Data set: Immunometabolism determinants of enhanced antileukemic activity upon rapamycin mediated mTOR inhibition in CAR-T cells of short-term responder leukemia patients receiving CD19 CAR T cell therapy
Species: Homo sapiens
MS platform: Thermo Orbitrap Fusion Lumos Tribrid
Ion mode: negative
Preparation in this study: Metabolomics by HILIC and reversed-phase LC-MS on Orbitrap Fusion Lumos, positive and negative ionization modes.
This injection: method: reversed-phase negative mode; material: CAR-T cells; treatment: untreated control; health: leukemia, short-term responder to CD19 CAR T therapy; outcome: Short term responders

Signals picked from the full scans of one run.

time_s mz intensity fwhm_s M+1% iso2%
705 313.031 1.5e5 99 - -
705 135.006 1.5e5 50 - -
705 147.006 1.3e5 77 - -
705 259.137 9.3e4 41 - -
705 371.171 8.1e4 66 - -
705 173.003 2.4e5 57 - -
705 199.000 1.6e5 32 - -
705 396.993 7.7e4 17 - -
706 357.155 7.7e4 66 - -
706 236.096 1.9e5 17 - -
706 256.155 1.0e5 6 - -
707 245.176 9.7e4 6 - -
708 257.139 5.0e5 6 13 -
708 118.926 8.8e4 6 - -
708 367.175 8.5e4 25 - -
708 259.155 3.0e5 7 - -
709 221.082 8.7e4 5 - -
709 279.123 2.6e5 5 - -
709 296.148 2.0e5 5 31 -
710 254.176 4.5e5 6 - -
710 223.020 3.6e5 87 - -
710 239.092 2.2e5 13 - -
710 203.014 1.6e5 53 - -
710 299.026 1.3e5 4 - -
710 183.007 9.6e4 34 - -
710 295.119 8.5e4 6 - -
711 403.197 1.5e5 70 - -
712 272.187 1.5e5 5 - -
712 118.927 1.0e5 4 - -
713 341.160 1.6e5 7 - -
713 375.202 9.9e4 68 - -
713 415.234 8.3e4 19 - -
713 489.270 7.9e4 6 - -
714 283.118 8.8e4 64 - -
714 246.983 7.9e4 41 - -
714 146.961 1.0e5 180 - -
714 118.927 1.0e5 3 - -
715 261.153 2.2e5 46 - -
715 247.137 1.9e5 42 - -
715 231.006 5.0e5 20 - -
